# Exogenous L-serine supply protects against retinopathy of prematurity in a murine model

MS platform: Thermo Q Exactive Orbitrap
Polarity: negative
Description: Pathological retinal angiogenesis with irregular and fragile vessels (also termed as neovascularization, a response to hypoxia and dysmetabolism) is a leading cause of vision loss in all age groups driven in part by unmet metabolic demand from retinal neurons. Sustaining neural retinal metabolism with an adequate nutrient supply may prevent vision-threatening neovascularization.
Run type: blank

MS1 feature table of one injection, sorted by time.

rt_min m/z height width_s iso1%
0.10 125.0455 1.4e4 7 -
0.10 100.6838 6.8e3 10 -
0.13 145.0967 3.3e4 7 -
0.13 113.0472 2.4e4 9 -
0.13 267.2317 2.1e4 62 -
0.13 223.0269 1.2e4 8 -
0.15 163.1113 3.1e4 13 -
0.15 210.9124 1.9e4 30 -
0.15 187.1073 8.9e3 26 -
0.17 94.9623 2.9e4 13 -
0.17 235.1689 7.8e3 11 -
0.21 174.9532 3.5e4 39 -
0.21 499.1478 2.2e4 28 -
0.21 117.9272 1.7e4 30 -
0.21 134.9716 1.3e4 18 -
0.21 197.9924 1.2e4 11 -
0.21 234.9203 8.6e3 11 -
0.21 629.2709 5.7e3 6 -
0.23 235.9523 1.4e4 12 -
0.23 137.0260 1.3e4 14 -
0.23 256.9598 1.3e4 23 -
0.23 221.0293 1.1e4 18 -
0.25 94.9959 2.7e4 19 -
0.25 195.9044 1.5e4 11 -
0.25 203.8330 1.2e4 19 -
0.27 513.1634 2.1e4 112 -
0.27 233.9228 1.5e4 20 -
0.27 69.9187 1.3e4 96 -
0.27 293.1780 1.1e4 12 -
0.27 119.0392 7.7e3 10 -
0.29 174.9607 9.3e3 10 -
0.29 205.8310 8.8e3 11 -
0.31 310.9007 2.9e4 22 -
0.31 207.0106 2.2e4 23 -
0.31 99.0550 1.6e4 20 -
0.31 124.0138 1.2e4 7 -
0.31 471.1164 1.2e4 22 -
0.31 135.9436 1.0e4 11 -
0.31 244.9597 9.0e3 11 -
0.31 255.1581 8.4e3 15 -
0.34 178.9822 1.5e4 27 -
0.34 69.9194 1.2e4 11 -
0.34 115.9382 1.1e4 23 -
0.36 132.0295 1.2e4 7 -
0.36 82.0478 1.1e4 7 -
0.38 201.0960 1.2e4 16 -
0.38 120.0314 1.1e4 20 -
0.40 236.0928 1.3e4 9 -
0.40 156.0399 1.2e4 13 -
0.40 226.0914 1.1e4 16 -
0.40 238.1084 1.0e4 5 -
0.40 213.0960 7.2e3 11 -
0.43 109.0185 1.1e4 17 -
0.45 85.0394 1.1e4 9 -
0.45 258.0983 1.0e4 9 -
0.45 173.0565 1.0e4 8 -
0.45 203.0753 1.0e4 12 -
0.47 195.9044 1.6e4 12 -
0.47 185.0647 1.4e4 13 -
0.47 217.8344 1.2e4 20 -
0.49 132.0279 1.0e4 33 -
0.51 178.0970 1.3e4 12 -
0.51 294.1097 1.2e4 16 -
0.51 124.0137 1.1e4 10 -
0.51 132.0827 1.1e4 54 -
0.51 135.9436 1.1e4 9 -
0.51 69.8927 8.8e3 12 -
0.54 150.9963 1.5e4 34 -
0.54 124.0059 1.1e4 9 -
0.56 78.3865 1.7e4 40 -
0.56 163.0497 1.2e4 17 -
0.56 629.2660 1.1e4 21 -
0.58 135.0185 2.8e4 54 -
0.58 353.9615 1.7e4 25 -
0.58 313.1738 1.5e4 12 -
0.58 126.0181 1.3e4 13 -
0.60 94.9959 2.3e4 47 -
0.60 323.1671 1.6e4 21 -
0.62 96.9835 1.8e4 66 -
0.62 258.9197 1.4e4 35 -
0.64 141.0290 1.7e4 21 -
0.64 88.4908 1.6e4 47 -
0.64 100.6827 1.4e4 25 -
0.64 204.9333 1.3e4 26 -
0.64 309.1517 1.2e4 25 -
0.67 172.0501 3.7e4 43 -
0.67 195.0661 3.4e4 34 -
0.67 165.0402 3.3e4 34 -
0.67 215.1036 3.3e4 38 -
0.67 240.0990 3.3e4 26 -
0.67 190.0607 3.1e4 25 -
0.67 214.1083 3.1e4 69 -
0.67 219.0873 3.1e4 67 -
0.67 238.0833 3.0e4 54 -
0.67 269.1144 3.0e4 82 -
0.67 215.0672 2.8e4 83 -
0.67 176.0450 2.8e4 135 -
0.67 94.0034 2.7e4 28 -
0.67 152.0813 2.7e4 76 -
0.67 181.0716 2.6e4 21 -
0.67 217.0716 2.5e4 64 -
0.67 253.1194 2.4e4 49 -
0.67 256.0939 2.4e4 22 -
0.67 208.0614 2.3e4 139 -
0.67 250.0833 2.3e4 15 -
0.67 160.0864 2.3e4 94 -
0.67 173.0565 2.3e4 15 -
0.67 195.0872 2.0e4 53 -
0.67 227.0923 1.9e4 46 -
0.67 93.0274 1.9e4 30 -
0.67 259.0936 1.8e4 28 -
0.67 280.0938 1.8e4 11 -
0.67 204.0512 1.7e4 42 -
0.67 109.0029 1.7e4 45 -
0.67 271.1299 1.6e4 22 -
0.67 256.1191 1.5e4 20 -
0.67 192.0511 1.5e4 11 -
0.67 238.0721 1.5e4 16 -
0.67 281.1144 1.4e4 42 -
0.67 207.0509 1.4e4 18 -
0.67 166.0970 1.4e4 20 -
0.67 305.1256 1.3e4 20 -
0.67 574.9860 1.2e4 9 -
0.67 153.0403 1.2e4 30 -
0.69 180.0763 3.6e4 152 -
0.69 181.0503 3.5e4 18 -
0.69 179.0923 3.2e4 78 -
0.69 170.0708 3.2e4 137 -
0.69 222.0771 3.2e4 22 -
0.69 226.0832 3.2e4 21 -
0.69 131.0599 3.1e4 85 -
0.69 151.0691 2.9e4 42 -
0.69 212.0563 2.8e4 26 -
0.69 239.0673 2.7e4 20 -
0.69 129.0443 2.7e4 22 -
0.69 253.0830 2.7e4 81 -
0.69 273.1094 1.8e4 38 -
0.69 235.0724 1.5e4 72 -
0.69 167.0347 1.5e4 16 -
0.69 156.0300 1.5e4 7 -
0.69 280.1303 1.4e4 17 -
0.71 110.0709 1.8e4 37 -
0.71 124.0389 1.4e4 11 -
0.71 132.0315 1.0e4 17 -
0.71 196.9705 9.4e3 9 -
0.73 240.0877 3.1e4 107 -
0.73 207.0873 2.9e4 140 -
0.73 93.0445 2.6e4 132 -
0.73 194.9722 2.2e4 180 -
0.73 228.0989 2.2e4 22 -
0.73 100.6837 1.7e4 12 -
0.73 157.3174 1.7e4 88 -
0.73 462.3179 1.4e4 22 -
0.73 211.0610 1.3e4 13 -
0.73 145.0140 1.2e4 24 -
0.76 266.1147 3.6e4 28 -
0.76 203.0559 3.0e4 28 -
0.76 187.0974 2.6e4 37 -
0.76 278.1146 2.4e4 22 -
0.76 123.0378 2.1e4 91 -
0.76 245.1143 2.0e4 35 -
0.76 205.1080 2.0e4 28 -
0.76 82.0404 1.9e4 11 -
0.76 296.1252 1.8e4 105 -
0.76 158.0582 1.7e4 7 -
0.76 236.0928 1.6e4 35 -
0.76 284.1252 1.6e4 127 -
0.76 188.0643 1.5e4 9 -
0.76 109.0599 1.5e4 75 -
0.76 125.0534 1.5e4 30 -
0.76 206.1032 1.5e4 11 -
0.76 353.9657 1.4e4 9 -
0.76 143.0473 1.4e4 10 -
0.76 102.0084 1.4e4 13 -
0.78 174.0406 3.0e4 167 -
0.78 232.1190 1.4e4 21 -
0.78 130.0269 1.2e4 8 -
0.78 229.0910 1.2e4 10 -
0.80 83.0431 1.5e4 25 -
0.80 82.0294 9.7e3 8 -
0.82 246.0983 2.7e4 130 -
0.82 112.9841 1.5e4 17 -
0.82 258.0984 1.5e4 21 -
0.82 309.1204 1.3e4 21 -
0.82 684.2949 1.2e4 8 -
0.82 629.2645 1.2e4 17 -
0.82 827.9963 9.9e3 5 -
0.84 119.0474 3.4e4 38 -
0.84 137.0535 2.7e4 119 -
0.84 226.1084 2.6e4 76 -
0.84 203.0672 2.1e4 38 -
0.84 78.3861 2.0e4 33 -
0.84 124.0582 1.9e4 57 -
0.84 107.0600 1.8e4 58 -
0.84 174.0851 1.7e4 105 -
0.84 132.0293 1.5e4 54 -
0.84 88.4906 1.5e4 80 -
0.84 247.0935 1.4e4 16 -
0.84 150.9963 1.3e4 16 -
0.86 107.0554 3.5e4 13 -
